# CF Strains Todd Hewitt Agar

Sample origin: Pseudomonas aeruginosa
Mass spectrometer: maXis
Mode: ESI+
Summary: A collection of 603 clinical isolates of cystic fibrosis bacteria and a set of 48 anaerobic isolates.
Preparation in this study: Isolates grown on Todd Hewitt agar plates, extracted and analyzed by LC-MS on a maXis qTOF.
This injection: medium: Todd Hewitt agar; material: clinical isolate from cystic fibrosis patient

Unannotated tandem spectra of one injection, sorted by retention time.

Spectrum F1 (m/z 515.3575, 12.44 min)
#Ion m/z,I(rel)
107.967,1693
140.137,1666
148.032,1402
158.965,1720
163.067,1720
175.027,1666
176.069,1323
184.890,1323
202.918,1376
283.264,1296
308.996,1402
318.986,1376
345.276,1534
365.287,1296
399.256,1482
445.294,1799
450.988,1693
457.317,1323
512.509,1720
513.270,1745
513.369,1376
515.354,9999

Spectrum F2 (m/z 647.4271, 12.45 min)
#Ion m/z,I(rel)
97.107,8482
117.096,7502
130.155,6526
137.063,6305
215.146,7940
233.176,6305
258.160,6088
286.986,6196
294.951,7285
300.952,7176
301.218,7068
367.219,6088
374.069,6305
376.951,6743
408.267,7502
417.262,7827
510.571,6305
565.126,7176
574.407,6413
610.411,6960
645.472,6413
645.506,9999

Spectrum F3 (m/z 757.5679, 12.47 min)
#Ion m/z,I(rel)
86.095,713
132.103,735
142.904,668
149.129,701
229.137,803
315.159,656
375.138,668
379.707,735
431.262,679
433.230,724
489.971,656
503.107,916
515.383,769
587.010,724
645.434,1063
691.509,1210
692.529,928
713.706,769
722.192,679
753.504,690
755.497,679
757.568,9999

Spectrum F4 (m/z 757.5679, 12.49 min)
#Ion m/z,I(rel)
137.050,295
181.948,359
195.002,300
233.176,354
241.098,300
267.040,354
293.198,310
299.056,383
369.144,324
415.071,315
432.239,319
459.295,344
485.287,423
543.368,457
575.416,310
631.262,334
645.444,757
646.440,501
689.491,403
691.505,973
755.451,629
757.568,9999

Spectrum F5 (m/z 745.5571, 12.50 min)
#Ion m/z,I(rel)
89.055,1485
132.101,1252
166.012,1210
186.117,1465
232.093,1232
249.096,1232
297.966,1359
302.004,1401
347.291,1295
443.319,1507
531.946,1232
550.551,1380
609.325,1274
635.432,1210
642.298,1252
660.513,1274
692.520,1528
702.448,1252
723.950,1252
741.974,1485
743.522,1316
745.553,9999

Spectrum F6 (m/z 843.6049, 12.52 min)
#Ion m/z,I(rel)
87.047,1776
157.116,1294
186.223,1467
187.119,1062
233.996,1255
247.830,1564
272.195,1235
300.962,1177
356.183,1139
435.296,1235
468.208,1081
497.822,1235
509.111,1255
599.565,1100
613.514,1660
649.465,1197
761.599,3186
783.590,1969
784.575,1892
840.719,1409
841.630,1235
843.605,9999

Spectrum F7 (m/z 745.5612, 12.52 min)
#Ion m/z,I(rel)
90.975,916
107.967,1077
158.971,948
216.927,1269
239.046,964
265.137,933
287.184,1254
309.163,916
490.416,1254
492.403,900
591.459,1269
620.392,916
632.421,948
633.424,2990
634.434,1029
634.489,916
663.462,964
689.499,1174
702.429,1366
741.098,1045
743.524,1527
745.556,9999

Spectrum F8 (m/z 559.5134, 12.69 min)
#Ion m/z,I(rel)
87.052,1404
90.979,1616
158.966,1468
173.018,1297
174.011,1128
184.885,1319
190.943,1128
197.073,1276
226.951,2106
228.924,1234
237.145,1149
237.188,1234
263.160,1638
270.980,1128
279.262,1297
294.906,1149
411.281,1149
414.974,1213
430.320,1149
515.326,2170
515.433,1468
559.517,9999

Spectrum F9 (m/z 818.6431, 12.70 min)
#Ion m/z,I(rel)
63.059,1395
113.131,1055
133.084,1377
183.113,1306
186.122,1341
216.138,1109
226.954,1467
233.178,1074
282.907,1074
554.372,1288
651.413,1180
691.494,1074
706.527,1771
707.526,1306
736.487,1216
786.042,1109
814.627,1431
815.512,1109
815.528,1306
816.527,2344
816.632,1252
818.650,9999

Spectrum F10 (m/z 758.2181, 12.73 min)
#Ion m/z,I(rel)
147.065,2457
149.044,5297
239.088,4448
281.051,3029
285.002,1822
299.060,9999
341.016,3601
341.051,1843
355.063,6459
356.065,2033
357.067,1631
359.023,7011
361.025,1673
415.034,6420
416.025,2160
429.086,4045
430.091,2076
503.106,3115
505.106,2033
754.474,1991
754.921,1843
756.449,1716

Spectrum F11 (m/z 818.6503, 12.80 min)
#Ion m/z,I(rel)
137.060,862
186.120,848
215.144,1001
226.953,1127
318.131,807
341.049,820
371.158,807
421.378,848
447.462,973
587.504,876
590.365,904
594.401,862
662.858,890
680.924,834
706.528,2531
707.515,1307
769.730,820
783.552,820
814.541,876
816.074,793
816.507,876
818.651,9999

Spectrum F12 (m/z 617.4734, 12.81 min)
#Ion m/z,I(rel)
48.049,3916
158.967,3567
162.097,4196
207.091,5385
229.009,4055
242.945,4685
281.053,4545
284.262,3635
305.061,4895
329.251,3986
357.078,4755
359.075,4685
364.342,4685
463.991,4406
503.355,3706
505.348,6152
506.359,4196
508.365,3706
595.408,3776
615.525,7060
615.568,5663
617.473,9999

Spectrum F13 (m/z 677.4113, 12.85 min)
#Ion m/z,I(rel)
137.069,1484
210.079,1276
240.142,1252
289.230,1623
304.113,1252
341.731,1391
346.684,1207
371.158,1531
373.113,1230
479.965,1137
484.277,1276
503.360,1114
525.361,1484
537.397,2993
538.394,2644
539.398,1507
551.334,1694
606.885,1345
632.404,1484
675.488,1787
675.554,1833
677.412,9999

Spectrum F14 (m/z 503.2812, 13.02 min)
#Ion m/z,I(rel)
140.045,1315
158.963,1111
187.070,1269
202.909,1293
209.092,1473
218.069,1134
246.936,1745
257.260,1293
267.177,1088
292.233,1066
353.226,1111
357.253,1088
371.173,2176
429.269,1247
457.280,1972
470.310,1179
476.322,1157
488.376,1179
501.309,1111
501.368,1882
501.455,1088
503.283,9999

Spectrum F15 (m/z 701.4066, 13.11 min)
#Ion m/z,I(rel)
88.032,1649
95.092,1756
146.914,1810
158.965,1567
176.107,1514
181.057,2433
226.949,2622
244.132,1810
245.114,2649
263.122,1703
286.006,1621
286.148,2486
305.827,1540
322.157,5512
366.339,1649
533.226,1594
551.324,1676
563.481,1649
607.403,1621
698.949,2541
699.466,1540
701.409,9999

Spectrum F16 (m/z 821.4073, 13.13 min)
#Ion m/z,I(rel)
155.114,739
156.069,850
160.073,825
161.111,714
163.113,961
233.173,714
247.836,875
260.118,739
277.213,739
311.920,936
568.865,862
653.926,751
685.197,726
685.436,9999
686.440,5566
686.535,763
687.436,3264
689.337,726
700.602,936
760.462,961
818.646,3078
819.658,2759

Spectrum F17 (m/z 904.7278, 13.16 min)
#Ion m/z,I(rel)
175.949,469
221.082,566
226.953,1028
233.179,518
239.124,483
240.230,1235
241.104,525
241.174,994
242.283,9999
243.288,2304
244.238,642
246.145,511
355.071,1407
374.077,483
551.334,545
607.388,1131
608.391,1049
663.447,1539
665.478,828
685.425,545
702.871,531
904.734,814

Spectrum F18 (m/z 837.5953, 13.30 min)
#Ion m/z,I(rel)
156.952,1841
176.062,1175
177.114,1241
216.919,1241
226.043,1420
226.946,1153
240.907,1308
282.888,1153
301.118,2727
412.851,1175
415.039,1153
483.188,1286
520.741,1551
537.484,9999
537.555,1241
538.490,2195
539.488,2284
558.308,1197
597.480,1175
618.656,1197
653.609,1263
837.591,2815
